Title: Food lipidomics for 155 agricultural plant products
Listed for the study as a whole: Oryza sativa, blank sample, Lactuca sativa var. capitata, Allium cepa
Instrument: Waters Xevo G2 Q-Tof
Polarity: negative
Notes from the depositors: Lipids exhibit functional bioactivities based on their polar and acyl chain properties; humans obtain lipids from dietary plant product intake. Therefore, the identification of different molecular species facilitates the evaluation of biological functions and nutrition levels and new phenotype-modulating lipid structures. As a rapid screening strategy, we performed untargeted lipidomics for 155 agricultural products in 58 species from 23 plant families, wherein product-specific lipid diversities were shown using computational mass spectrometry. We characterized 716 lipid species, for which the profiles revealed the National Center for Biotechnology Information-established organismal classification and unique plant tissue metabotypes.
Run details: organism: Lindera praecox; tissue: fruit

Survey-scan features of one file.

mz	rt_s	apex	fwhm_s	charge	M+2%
101.9388	556	4.6e2	2	-	-
139.0119	556	5.0e2	1	-	-
758.4626	556	3.1e2	4	-	-
756.4340	556	4.0e2	3	-	-
124.0472	556	2.2e2	2	-	-
780.4409	557	2.7e2	2	-	-
757.4524	557	1.8e2	2	-	-
121.0456	557	1.5e2	2	-	-
144.8832	557	3.6e2	7	-	-
319.2284	557	3.4e2	1	-	-
754.4369	557	2.7e2	4	-	-
771.3871	557	1.8e2	4	-	-
697.4758	557	6.7e2	5	-	-
322.7143	557	4.4e2	3	-	-
159.8915	557	2.3e2	1	-	-
670.4659	558	4.7e2	2	-	-
673.4832	558	4.7e2	4	-	-
219.8509	558	1.9e2	2	-	-
134.8959	558	1.8e2	1	-	-
159.9748	558	1.7e2	3	-	-
121.0402	558	2.9e2	2	-	-
221.8416	558	2.4e2	2	-	-
160.8910	558	2.1e2	2	-	-
197.8101	558	5.9e2	2	-	-
344.1930	559	2.5e2	2	-	-
101.9331	559	2.1e2	2	-	-
784.5960	559	1.9e2	2	-	-
146.9676	559	2.5e2	2	-	-
734.4606	560	5.7e2	2	-	-
758.4544	560	3.3e2	2	-	-
109.0405	561	6.5e2	8	-	-
693.4455	561	5.3e2	7	-	-
755.5599	561	1.6e2	2	-	-
144.9270	561	5.1e2	3	-	-
670.4487	562	3.0e2	3	-	-
122.0377	562	2.8e2	1	-	-
146.9644	562	2.8e2	2	-	-
119.9443	562	1.8e2	2	-	-
699.4930	562	2.6e2	4	-	-
123.0566	562	2.0e2	3	-	-
137.0369	563	2.2e2	1	-	-
197.8079	563	4.0e2	2	-	-
121.0416	563	2.0e2	2	-	-
734.4696	563	5.1e2	2	-	-
673.4716	563	4.9e2	6	-	-
756.4467	564	4.8e2	2	-	-
146.9661	564	4.6e2	2	-	-
195.8131	564	3.4e2	6	-	-
109.0439	564	4.0e2	2	-	-
221.8470	564	1.7e2	3	-	-
136.0477	565	2.9e2	1	-	-
199.8029	565	2.0e2	2	-	-
732.4367	565	4.8e2	3	-	-
698.4809	565	2.5e2	6	-	-
669.4553	565	6.6e2	3	-	-
195.8083	565	2.9e2	2	-	-
148.0521	565	2.2e2	3	-	-
771.3972	565	1.6e2	4	-	-
134.0368	566	3.1e2	2	-	-
106.0396	566	1.9e2	2	-	-
159.9783	566	2.2e2	1	-	-
670.4511	566	3.2e2	2	-	-
734.4521	566	3.1e2	2	-	-
195.8129	567	4.0e2	6	-	-
142.8823	567	3.6e2	4	-	-
781.4689	567	3.0e2	2	-	-
157.9326	567	2.2e2	3	-	-
120.0560	567	3.9e2	2	-	-
139.0066	567	1.6e2	2	-	-
109.0402	567	6.7e2	5	-	-
197.8093	567	3.5e2	2	-	-
101.9336	567	2.6e2	2	-	-
243.9535	567	1.9e2	1	-	-
699.4983	568	1.7e2	2	-	-
756.4539	568	4.5e2	2	-	-
1033.8450	568	2.0e2	3	-	-
739.4395	568	2.1e2	2	-	-
669.4489	569	6.9e2	2	-	-
693.4520	569	6.8e2	8	-	-
673.4773	569	6.5e2	2	-	-
299.1984	569	5.2e2	3	-	-
146.9695	569	2.7e2	3	-	-
319.2318	569	1.6e2	2	-	-
758.4636	569	3.1e2	5	-	-
142.8841	569	2.2e2	5	-	-
763.4427	569	2.2e2	3	-	-
734.4630	569	4.4e2	2	-	-
136.0531	569	2.6e2	2	-	-
320.7189	569	4.3e2	1	-	-
322.7122	570	2.1e2	3	-	-
783.6021	570	2.0e2	3	-	-
698.4879	570	3.4e2	3	-	-
732.4386	570	2.1e2	3	-	-
159.9774	570	2.0e2	3	-	-
755.4346	571	2.2e2	1	-	-
759.4596	572	1.9e2	2	-	-
137.0384	572	2.0e2	2	-	-
322.7173	572	5.6e2	2	-	-
197.8067	572	3.6e2	2	-	-
729.4340	572	3.4e2	1	-	-
